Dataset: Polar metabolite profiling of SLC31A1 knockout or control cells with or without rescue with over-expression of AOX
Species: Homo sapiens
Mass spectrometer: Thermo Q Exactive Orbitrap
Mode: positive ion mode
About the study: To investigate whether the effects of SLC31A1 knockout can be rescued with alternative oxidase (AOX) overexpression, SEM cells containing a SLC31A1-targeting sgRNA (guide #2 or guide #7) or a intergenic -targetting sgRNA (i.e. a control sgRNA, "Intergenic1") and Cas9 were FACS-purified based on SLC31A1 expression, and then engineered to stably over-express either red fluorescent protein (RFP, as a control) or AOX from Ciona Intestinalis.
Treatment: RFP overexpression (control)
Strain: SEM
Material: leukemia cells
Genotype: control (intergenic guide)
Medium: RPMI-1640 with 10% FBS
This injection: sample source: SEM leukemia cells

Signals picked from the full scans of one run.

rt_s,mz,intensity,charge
281,198.076,2.6e4,-
281,128.034,2.4e4,-
283,207.113,5.0e4,-
283,140.079,4.8e4,-
283,336.023,4.5e4,-
283,222.122,4.0e4,-
283,169.085,3.9e4,-
283,131.049,3.8e4,-
283,128.107,3.0e4,-
283,336.109,2.5e4,-
284,413.959,6.7e4,-
284,166.079,4.4e4,-
284,326.253,3.0e4,-
284,312.114,3.0e4,-
284,227.103,2.6e4,-
284,80.049,2.5e4,-
286,128.101,3.0e5,-
286,111.081,9.7e4,-
286,217.140,9.5e4,-
286,190.086,5.0e4,-
286,288.071,3.6e4,-
286,220.082,3.2e4,-
286,129.110,2.8e4,-
286,362.080,2.7e4,-
286,174.107,2.6e4,-
286,116.143,2.4e4,-
286,156.102,2.4e4,-
286,173.038,2.4e4,-
287,344.227,3.9e4,-
287,178.118,3.0e4,-
289,199.117,4.8e4,-
289,177.066,3.1e4,-
289,197.092,2.6e4,-
289,815.970,2.3e4,-
290,147.055,3.1e4,-
292,245.194,2.8e4,-
292,136.039,2.5e4,-
292,681.476,2.4e4,-
293,809.893,6.9e4,-
293,413.789,5.5e4,-
293,230.175,3.0e4,-
295,155.107,2.6e4,-
296,290.269,2.7e4,-
296,435.938,2.7e4,-
298,413.782,8.8e4,-
298,114.055,3.1e4,-
298,283.175,2.5e4,-
298,127.087,2.3e4,-
299,124.087,1.8e5,-
299,414.223,8.7e4,-
299,396.978,8.3e4,-
299,413.777,8.3e4,-
299,414.979,5.5e4,-
299,133.069,2.8e4,-
299,156.085,2.5e4,-
299,183.102,2.4e4,-
301,90.108,2.2e5,-
301,202.108,1.2e5,-
301,417.996,7.5e4,-
301,103.500,7.1e4,-
301,90.218,6.5e4,-
301,245.095,4.6e4,-
301,90.219,3.9e4,-
301,222.032,2.9e4,-
301,90.547,2.7e4,-
302,337.031,2.9e5,1
302,414.042,1.0e5,-
302,198.087,8.5e4,-
302,414.050,7.5e4,-
302,350.985,4.0e4,-
302,112.022,4.0e4,-
302,179.064,3.5e4,-
302,311.179,2.7e4,-
304,871.936,3.6e4,-
304,230.027,3.0e4,-
304,142.123,2.8e4,-
304,174.112,2.6e4,-
305,124.022,6.4e4,-
305,135.102,2.5e4,-
307,325.102,3.3e4,-
307,339.025,2.7e4,-
308,209.059,4.4e4,-
310,240.070,1.3e5,-
310,492.985,3.0e4,-
311,544.033,2.5e5,1
311,304.299,3.5e4,-
311,217.107,3.0e4,-
311,89.071,2.5e4,-
313,247.093,2.7e5,1
313,146.980,2.1e5,-
313,309.126,9.2e4,-
313,242.066,8.7e4,-
313,432.096,8.3e4,-
313,403.004,8.1e4,-
313,169.973,4.7e4,-
313,214.032,4.5e4,-
313,439.063,4.3e4,-
313,303.053,4.2e4,-
313,259.045,4.0e4,-
313,286.055,3.8e4,-
